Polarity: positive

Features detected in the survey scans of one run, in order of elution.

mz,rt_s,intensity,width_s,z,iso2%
499.497,926,4.2e1,5,-,-
528.535,926,3.7e1,12,-,-
495.454,926,1.2e2,18,-,-
509.460,926,1.2e2,4,-,-
545.469,926,1.2e2,4,-,-
490.421,926,1.0e2,10,-,-
500.402,926,4.4e1,4,-,-
747.552,926,3.9e1,6,-,-
542.551,926,3.9e1,6,-,-
414.385,926,3.5e1,5,-,-
176.957,926,3.3e1,6,-,-
471.467,926,3.3e1,3,-,-
529.429,927,1.4e2,11,-,-
509.465,927,1.3e2,16,-,-
493.436,927,1.2e2,14,-,-
533.466,927,1.1e2,7,-,-
467.409,927,1.0e2,5,-,-
422.351,927,8.6e1,9,-,-
540.429,927,8.1e1,9,-,-
511.379,927,7.0e1,11,-,-
672.521,927,5.7e1,3,-,-
426.388,927,5.1e1,6,-,-
458.357,927,3.9e1,6,-,-
491.419,927,1.1e2,24,-,-
515.418,927,9.4e1,8,-,-
365.288,927,3.7e1,7,-,-
597.612,927,3.3e1,4,-,-
503.408,928,1.1e2,4,-,-
608.592,928,1.1e2,28,-,-
624.618,928,6.7e1,9,-,-
397.333,928,6.4e1,9,-,-
643.520,928,6.3e1,6,-,-
442.422,928,5.3e1,5,-,-
393.308,928,5.1e1,4,-,-
428.405,928,3.8e1,6,-,-
711.592,928,3.7e1,4,-,-
153.948,928,3.3e1,9,-,-
589.522,928,7.5e1,3,-,-
380.319,928,6.6e1,18,-,-
664.645,928,6.4e1,12,-,-
420.342,928,4.7e1,4,-,-
675.637,928,3.6e1,4,-,-
432.335,928,3.5e1,9,-,-
452.390,929,1.0e2,3,-,-
512.411,929,9.5e1,5,-,-
473.366,929,9.2e1,10,-,-
422.357,929,8.8e1,19,-,-
746.550,929,7.8e1,31,-,-
629.519,929,6.8e1,3,-,-
583.498,929,6.3e1,4,-,-
605.557,929,6.1e1,3,-,-
671.565,929,4.4e1,6,-,-
334.302,929,3.9e1,12,-,-
523.477,929,1.6e2,9,-,-
556.445,929,1.2e2,4,-,-
423.349,929,1.1e2,11,-,-
517.428,929,1.1e2,15,-,-
487.375,929,1.1e2,5,-,-
554.554,929,9.3e1,8,-,-
599.506,929,9.1e1,3,-,-
636.625,929,8.5e1,10,-,-
579.547,929,7.7e1,5,-,-
663.649,929,3.6e1,4,-,-
690.685,929,3.2e1,5,-,-
547.468,930,1.3e2,5,-,-
492.443,930,1.2e2,6,-,-
606.572,930,1.1e2,4,-,-
470.461,930,8.6e1,6,-,-
603.547,930,7.1e1,5,-,-
439.385,930,7.1e1,13,-,-
644.591,930,6.8e1,4,-,-
446.341,930,5.9e1,5,-,-
541.539,930,5.7e1,7,-,-
609.606,930,5.0e1,7,-,-
273.161,930,4.8e1,13,-,-
611.619,930,3.3e1,5,-,-
658.502,931,1.3e2,28,-,-
498.483,931,1.1e2,4,-,-
284.907,931,8.9e1,8,-,-
450.385,931,8.0e1,14,-,-
554.439,931,7.5e1,6,-,-
597.479,931,7.2e1,4,-,-
613.523,931,6.8e1,6,-,-
351.265,931,6.6e1,4,-,-
395.329,931,4.7e1,5,-,-
291.246,931,4.6e1,18,-,-
527.531,931,3.9e1,5,-,-
256.256,931,3.2e1,3,-,-
594.581,931,1.1e2,7,-,-
571.466,931,1.1e2,11,-,-
271.270,931,1.0e2,7,-,-
620.586,931,9.7e1,4,-,-
498.389,931,9.4e1,27,-,-
662.639,931,7.9e1,13,-,-
514.421,931,6.2e1,16,-,-
453.777,931,4.8e1,5,-,-
697.590,931,4.8e1,3,-,-
666.673,931,4.7e1,3,-,-
365.275,931,4.6e1,4,-,-
514.524,931,4.2e1,5,-,-
413.261,931,3.5e1,4,-,-
551.519,932,1.3e2,4,-,-
485.378,932,1.2e2,9,-,-
526.516,932,1.1e2,10,-,-
525.495,932,1.1e2,5,-,-
407.326,932,7.2e1,12,-,-
396.331,932,7.1e1,3,-,-
596.477,932,6.3e1,7,-,-
488.397,932,6.2e1,5,-,-
494.807,932,4.4e1,6,-,-
420.332,932,3.6e1,3,-,-
614.489,932,1.7e2,11,-,-
560.500,932,1.4e2,10,-,-
466.412,932,1.3e2,9,-,-
452.399,932,1.2e2,3,-,-
634.610,932,1.1e2,13,-,-
618.578,932,1.1e2,3,-,-
484.475,932,9.7e1,24,-,-
646.600,932,8.0e1,7,-,-
339.263,932,7.0e1,4,-,-
659.516,932,6.9e1,9,-,-
431.331,932,6.5e1,5,-,-
394.337,932,5.6e1,12,-,-
678.669,932,4.6e1,6,-,-
375.267,932,4.1e1,6,-,-
472.477,932,4.0e1,9,-,-
286.902,932,3.8e1,17,-,-
336.287,932,3.7e1,11,-,-
373.245,932,3.5e1,4,-,-
678.238,932,3.4e1,16,-,-
389.274,932,3.3e1,3,-,-
550.521,933,1.6e2,6,-,-
622.611,933,1.1e2,5,-,-
568.564,933,9.2e1,4,-,-
379.299,933,6.7e1,3,-,-
716.518,933,5.5e1,6,-,-
667.545,933,4.5e1,8,-,-
691.549,933,3.5e1,5,-,-
451.379,933,1.1e2,6,-,-
504.431,933,1.1e2,3,-,-
670.571,933,9.4e1,4,-,-
702.522,933,8.9e1,7,1,-
597.495,933,7.4e1,5,-,-
471.350,933,6.7e1,10,-,-
660.622,933,6.4e1,9,-,-
638.634,933,5.6e1,6,-,-
730.552,933,4.0e1,7,-,-
327.260,933,3.6e1,14,-,-
556.450,934,1.2e2,3,-,-
599.491,934,1.1e2,5,-,-
585.480,934,8.7e1,4,-,-
648.625,934,8.5e1,10,-,-
591.549,934,7.9e1,7,-,-
284.903,934,7.9e1,9,-,-
365.283,934,6.0e1,6,-,-
499.496,934,4.4e1,3,-,-
387.271,934,4.2e1,4,-,-
740.638,934,3.4e1,7,-,-
477.403,934,1.4e2,23,-,-
566.548,934,1.4e2,11,-,-
461.368,934,1.1e2,16,-,-
511.489,934,1.0e2,6,-,-
467.413,934,9.7e1,3,-,-
616.557,934,8.8e1,9,-,-
488.390,934,7.6e1,3,-,-
611.611,934,3.8e1,4,-,-
602.545,935,1.1e2,21,-,-
473.361,935,1.0e2,9,-,-
501.394,935,9.8e1,4,-,-
515.420,935,9.6e1,4,-,-
539.520,935,9.5e1,6,-,-
650.632,935,8.3e1,9,-,-
397.336,935,6.5e1,3,-,-
698.599,935,5.6e1,4,-,-
146.981,935,5.2e1,4,-,-
676.665,935,4.8e1,4,-,-
149.952,935,4.8e1,3,-,-
706.701,935,3.3e1,5,-,-
594.575,935,1.3e2,4,-,-
544.470,935,1.1e2,8,-,-
692.678,935,4.6e1,4,-,-
453.772,935,4.5e1,3,-,-
527.422,936,1.1e2,34,-,-
490.412,936,1.0e2,8,-,-
468.447,936,9.4e1,4,-,-
582.585,936,9.0e1,7,-,-
646.610,936,8.6e1,8,-,-
429.307,936,6.1e1,8,-,-
672.620,936,5.5e1,4,-,-
415.297,936,5.1e1,6,-,-
578.549,936,1.5e2,8,-,-
481.435,936,1.2e2,34,-,-
579.535,936,1.1e2,8,-,-
569.454,936,7.8e1,8,-,-
527.524,936,5.7e1,7,-,-
273.158,936,4.6e1,4,-,-
417.308,936,4.6e1,7,-,-
361.244,936,4.3e1,16,-,-
675.620,936,3.4e1,4,-,-
523.485,937,1.5e2,6,-,-
